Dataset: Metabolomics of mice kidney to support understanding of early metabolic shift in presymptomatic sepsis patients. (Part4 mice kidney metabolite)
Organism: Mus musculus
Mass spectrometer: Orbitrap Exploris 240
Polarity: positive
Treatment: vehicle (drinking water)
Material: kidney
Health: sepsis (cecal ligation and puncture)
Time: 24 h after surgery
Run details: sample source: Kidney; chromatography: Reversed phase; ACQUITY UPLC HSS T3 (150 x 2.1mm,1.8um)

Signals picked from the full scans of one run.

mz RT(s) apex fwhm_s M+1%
682.291 502 5.4e5 59 -
211.169 502 4.4e5 8 -
460.781 502 2.4e5 11 -
788.480 503 1.7e6 3 47
231.159 503 1.6e6 3 -
175.096 503 7.7e5 3 -
403.257 503 6.9e5 3 57
269.173 503 4.6e5 3 -
101.023 503 4.5e5 3 -
119.034 503 4.5e5 3 -
253.141 503 2.7e5 3 -
612.374 503 1.6e6 4 36
568.348 503 1.4e6 3 34
524.322 503 8.9e5 3 30
480.296 503 5.7e5 3 -
436.269 503 4.5e5 3 -
309.206 504 1.7e6 3 -
367.257 505 4.2e5 3 -
330.227 505 3.4e5 3 -
239.164 506 1.8e6 3 14
183.102 506 4.6e5 4 -
165.091 506 2.4e5 3 -
310.201 507 7.6e5 3 -
205.159 507 7.2e5 3 -
135.080 507 4.4e5 4 -
256.191 507 4.1e5 3 -
368.301 507 4.0e5 3 -
198.185 507 9.6e5 3 -
301.249 508 5.9e5 3 -
291.196 509 1.0e6 3 21
331.188 509 9.6e5 3 18
165.055 509 4.1e5 3 -
253.143 509 3.1e5 5 -
307.248 509 2.7e5 3 -
365.278 510 1.5e6 3 24
240.232 510 6.1e5 3 -
263.222 511 5.0e5 4 -
186.185 511 3.5e5 3 -
203.107 511 1.8e6 4 14
221.117 511 1.3e6 4 14
280.248 511 7.4e5 4 -
238.144 511 6.5e5 3 -
320.243 511 4.0e5 5 -
315.136 511 3.7e5 3 -
294.206 511 3.6e5 4 -
230.211 512 3.7e5 4 -
235.169 517 1.1e6 3 -
256.300 517 8.4e5 5 17
698.264 517 2.6e5 52 -
267.157 520 8.3e5 3 -
189.112 520 7.5e5 3 -
129.055 520 6.4e5 3 -
87.044 520 6.3e5 3 -
101.060 520 3.5e5 5 -
314.850 520 3.1e5 86 -
316.321 520 2.4e5 5 -
337.235 521 5.6e5 3 -
332.280 521 4.6e5 3 -
297.242 521 4.4e5 3 -
279.232 521 4.3e5 3 -
315.253 521 3.3e5 3 -
382.296 522 4.7e5 4 -
315.264 523 8.1e5 6 20
633.507 523 3.8e5 60 -
353.266 523 3.4e5 59 -
189.073 525 1.4e6 98 -
219.174 525 4.8e5 6 -
279.204 525 3.5e5 4 -
212.201 526 4.8e5 3 -
161.096 526 4.7e5 7 -
177.127 526 3.5e5 3 -
163.075 526 2.8e5 6 -
211.109 526 2.7e5 5 -
451.276 528 1.3e6 5 27
444.362 528 1.1e6 5 31
457.358 528 6.7e5 4 -
503.290 528 5.8e5 5 -
474.354 528 5.6e5 5 -
635.152 528 2.7e5 4 -
174.128 528 2.4e5 65 -
863.587 528 1.9e6 3 53
376.293 528 1.7e6 4 -
540.269 528 1.6e6 5 43
93.628 528 1.3e6 3 -
94.180 528 1.2e6 3 -
91.849 528 9.8e5 3 -
413.320 528 9.3e5 4 -
213.149 528 8.8e5 4 -
412.336 528 8.6e5 3 -
868.656 528 8.4e5 3 48
878.547 528 6.2e5 3 -
638.449 528 5.9e5 3 -
107.588 528 5.7e5 3 -
94.292 528 5.6e5 3 -
846.610 528 5.2e5 3 -
613.169 528 4.6e5 4 -
513.245 528 4.4e5 5 -
341.278 528 4.2e5 3 -
839.641 528 4.1e5 3 -
840.645 528 3.8e5 3 -
497.273 528 3.6e5 5 -
684.387 528 3.4e5 3 -
668.417 528 3.0e5 3 -
646.437 528 2.9e5 3 -
210.668 528 2.5e5 3 -
241.216 528 2.5e5 20 -
426.322 528 2.5e5 3 -
315.301 529 1.8e6 3 15
824.626 529 7.9e5 3 -
203.086 529 7.9e5 5 -
316.321 529 6.7e5 3 -
581.233 529 6.3e5 5 43
657.428 529 5.9e5 3 109
394.304 529 5.8e5 3 -
684.888 529 5.1e5 3 -
807.620 529 4.5e5 3 -
901.534 529 3.9e5 3 -
428.333 529 3.5e5 3 -
271.238 529 2.8e5 3 -
267.172 530 5.2e5 5 -
366.285 530 7.7e5 3 -
349.259 530 7.2e5 3 -
248.258 530 4.5e5 3 -
310.311 531 1.2e6 12 23
257.211 531 1.2e6 4 -
387.214 531 6.0e5 3 -
239.070 531 3.1e5 3 -
310.201 531 2.9e5 4 -
335.125 532 1.3e6 3 22
380.301 532 3.0e5 3 -
344.186 532 2.7e5 3 -
351.099 532 2.6e5 3 -
265.216 532 6.4e5 4 -
195.102 532 5.1e5 3 -
266.209 533 1.4e6 4 15
269.248 533 5.9e5 4 -
223.097 533 3.9e5 4 -
332.293 533 3.7e5 7 -
309.119 534 2.6e5 4 -
381.298 534 3.5e5 12 -
361.222 535 1.8e6 3 20
383.204 535 9.2e5 3 22
143.070 535 2.6e5 5 -
378.249 535 2.5e5 3 -
129.055 536 5.8e5 4 -
203.128 536 4.5e5 4 -
281.173 536 4.3e5 3 -
222.183 536 1.6e6 3 12
223.064 536 1.3e6 4 -
371.101 536 8.8e5 3 -
167.055 536 8.6e5 3 -
298.082 536 6.2e5 4 -
299.062 536 5.0e5 3 -
299.079 536 4.5e5 3 -
149.045 536 4.0e5 3 -
411.094 536 3.5e5 3 -
163.061 536 2.8e5 3 -
181.071 536 2.6e5 3 -
317.115 538 5.0e5 3 -
181.049 538 4.1e5 3 -
359.291 538 2.9e5 4 -
233.211 539 4.5e5 4 -
698.264 539 2.4e5 12 33
682.290 540 5.4e5 13 -
332.331 540 3.0e5 5 -
217.143 540 3.3e5 5 -
281.173 540 2.9e5 3 -
399.235 541 7.4e5 4 20
359.243 541 2.9e5 4 -
277.237 541 2.9e5 3 -
271.227 542 1.3e6 5 16
285.242 542 7.7e5 5 22
275.258 542 6.8e5 3 -
355.215 542 3.5e5 3 -
292.285 543 6.4e5 3 -
183.174 543 2.4e5 4 -
233.190 544 1.8e6 3 17
275.222 544 7.1e5 4 -
163.112 544 2.9e5 8 -
392.281 544 4.8e5 5 -
719.492 545 7.5e5 3 37
397.237 545 6.3e5 6 22
357.245 545 4.4e5 4 -
415.247 545 2.9e5 6 -
375.255 545 2.7e5 5 -
749.505 546 3.8e5 3 -
749.610 546 2.7e5 12 -
793.645 546 2.5e5 5 -
321.167 547 6.5e5 4 -
297.082 547 5.6e5 5 -
710.482 547 2.6e5 6 -
200.201 548 1.2e6 5 -
835.509 548 3.3e5 5 -
363.320 548 6.6e5 3 -
421.323 548 6.5e5 3 -
709.035 549 4.0e5 11 -
676.508 549 2.4e5 5 -
746.826 549 6.1e5 6 -
423.242 549 6.0e5 4 -
789.259 549 4.2e5 14 -
467.205 549 3.4e5 3 -
443.205 550 1.9e6 3 22
421.223 550 1.0e6 4 23
416.268 550 8.7e5 4 -
247.227 550 8.0e5 7 -
709.135 550 7.4e5 14 -
319.284 550 7.3e5 4 24
459.179 550 7.1e5 4 -
710.335 550 3.9e5 4 -
746.986 550 2.6e5 7 -
709.285 551 1.4e6 12 -
886.478 551 6.6e5 9 -
790.866 551 4.6e5 13 -
791.033 551 3.0e5 5 -
709.235 551 1.1e6 13 -
709.185 551 1.0e6 11 -
712.131 551 6.2e5 11 -
789.037 551 5.0e5 7 -
747.509 551 3.3e5 9 -
528.411 551 3.0e5 6 -
484.384 551 2.5e5 6 -
834.275 552 1.1e6 9 20
787.760 552 8.8e5 11 -
747.772 552 6.4e5 3 41
675.558 552 6.3e5 14 -
308.280 552 5.5e5 9 -
886.228 552 5.4e5 13 -
749.558 552 5.3e5 5 -
675.701 552 4.8e5 9 -
748.877 552 3.9e5 10 -
326.378 552 3.3e5 3 -
708.432 552 3.1e5 11 -
675.795 552 2.9e5 9 -
387.274 552 2.4e5 3 -
746.616 553 1.7e6 11 -
746.721 553 1.4e6 11 -
291.253 553 1.3e6 5 16
746.352 553 8.0e5 7 -
682.290 553 6.3e5 9 29
335.279 553 5.7e5 7 -
352.306 553 5.6e5 5 -
427.267 553 5.5e5 5 -
396.332 553 4.0e5 7 -
746.933 553 3.7e5 11 -
710.433 553 3.7e5 16 -
710.585 553 3.4e5 7 -
749.191 553 3.2e5 7 -
440.358 553 2.9e5 6 -
746.457 553 1.6e6 12 -
273.185 553 1.4e6 5 21
834.333 553 1.4e6 7 32
834.393 553 1.3e6 13 27
709.485 553 6.8e5 15 -
789.315 553 6.5e5 7 -
789.092 553 6.2e5 9 -
749.454 553 4.9e5 9 -
747.827 553 4.6e5 13 -
887.727 553 3.4e5 3 -
945.576 553 3.0e5 16 -
746.563 554 1.9e6 9 21
787.927 554 1.5e6 10 -
709.385 554 1.4e6 6 -
746.773 554 1.3e6 7 -
834.216 554 1.2e6 11 -
788.149 554 1.1e6 14 -
886.291 554 8.8e5 5 -
886.353 554 8.0e5 10 65
675.510 554 6.4e5 7 -
709.085 554 5.6e5 11 98
945.443 554 5.2e5 8 -
710.236 554 4.9e5 7 -
886.602 554 4.6e5 13 49
749.294 554 4.2e5 3 -
945.508 554 4.1e5 16 -
712.033 554 3.7e5 10 -
791.366 554 2.9e5 7 -
787.093 554 2.9e5 10 -
300.290 554 2.5e5 3 -
746.245 554 2.4e5 10 -
746.668 555 1.7e6 10 38
746.510 555 1.6e6 12 -
886.416 555 1.2e6 7 -
834.567 555 1.2e6 3 38
834.157 555 1.1e6 10 -
788.205 555 1.1e6 7 59
834.452 555 1.0e6 7 53
709.435 555 8.2e5 10 -
834.510 555 7.5e5 9 41
709.536 555 7.1e5 8 -
834.039 555 5.9e5 10 -
835.685 555 5.0e5 4 -
886.541 555 4.8e5 9 -
837.506 555 4.6e5 7 -
747.878 555 4.4e5 12 -
750.452 555 4.3e5 5 -
503.205 555 3.8e5 4 -
887.478 555 3.5e5 8 -
790.481 555 3.4e5 9 -
711.284 555 3.0e5 13 -
790.418 555 2.9e5 7 94
747.929 555 2.7e5 14 -
788.038 555 1.5e6 13 -
394.280 555 1.1e6 5 21
487.231 555 1.1e6 4 -
746.405 555 1.0e6 12 -
465.249 555 1.0e6 4 -
363.311 555 7.6e5 3 -
675.605 555 7.0e5 9 62
788.372 555 6.0e5 7 -
746.879 555 5.4e5 10 -
886.166 555 5.3e5 8 -
791.145 555 5.0e5 8 -
790.922 555 5.0e5 8 -
675.653 555 5.0e5 11 -
675.462 555 4.5e5 11 -
385.292 555 3.9e5 3 -
415.210 555 3.8e5 5 -
945.244 555 3.8e5 12 -
749.348 555 3.7e5 11 -
945.709 555 3.1e5 9 -
837.329 555 3.0e5 5 -
708.335 555 2.9e5 7 -
359.243 556 1.9e6 5 19
709.335 556 1.5e6 7 -
787.816 556 1.4e6 7 55
292.248 556 1.1e6 4 -
789.148 556 1.1e6 6 -
747.615 556 6.7e5 6 -
746.300 556 5.7e5 10 -
579.404 556 5.3e5 3 -
945.309 556 5.3e5 13 -
310.238 556 5.2e5 3 -
109.101 556 5.2e5 5 -
787.705 556 5.1e5 4 -
747.720 556 4.7e5 11 -
710.483 556 4.6e5 5 -
709.635 556 4.3e5 8 -
323.200 556 4.3e5 4 -
95.085 556 4.2e5 5 -
749.401 556 4.2e5 8 59
318.244 556 4.1e5 3 -
887.666 556 4.0e5 6 -
301.218 556 3.6e5 3 -
887.851 556 3.6e5 5 -
837.628 556 3.5e5 7 -
836.746 556 3.4e5 8 -
946.777 556 3.3e5 10 -
749.507 556 3.3e5 9 -
833.980 556 3.2e5 14 -
745.776 556 3.1e5 12 -
789.538 556 3.0e5 7 -
945.177 556 3.0e5 7 -
750.717 556 2.7e5 10 -
201.185 556 2.7e5 3 -
834.098 557 1.5e6 5 -
788.094 557 1.4e6 9 -
788.261 557 5.7e5 11 -
834.627 557 4.7e5 5 -
945.377 557 4.7e5 16 -
886.103 557 4.7e5 6 -
835.919 557 3.5e5 8 -
637.469 557 3.2e5 16 -
887.790 557 2.7e5 14 -
787.871 557 1.9e6 16 -
268.227 557 9.2e5 4 -
191.179 557 8.2e5 5 -
710.534 557 3.3e5 7 -
675.747 558 3.5e5 8 -
711.880 559 3.9e5 12 -
711.584 559 3.7e5 9 -
835.741 559 2.7e5 9 -
789.425 559 2.7e5 5 -
373.306 559 5.8e5 4 -
429.319 560 6.3e5 4 -
531.258 560 6.2e5 4 -
387.274 561 4.7e5 9 29
247.227 563 4.3e5 6 -
548.347 565 1.7e6 4 27
422.311 565 1.7e6 5 22
405.285 565 6.9e5 5 19
344.226 565 3.0e5 10 -
739.606 566 8.0e5 8 47
390.358 566 5.0e5 12 31
271.190 566 4.2e5 4 -
402.339 567 3.4e5 10 -
719.446 567 2.9e5 5 92
697.433 567 4.2e5 7 68
393.310 567 3.0e5 3 -
371.327 568 1.7e6 3 21
675.419 568 7.8e5 5 64
267.268 568 3.8e5 12 -
592.373 569 1.5e6 4 29
653.406 569 8.6e5 5 74
609.380 570 1.5e6 8 68
631.393 570 1.1e6 5 66
587.367 571 1.8e6 8 71
556.442 571 1.8e6 4 31
636.399 571 1.3e6 4 32
258.243 571 9.0e5 6 19
616.463 572 3.1e5 4 -
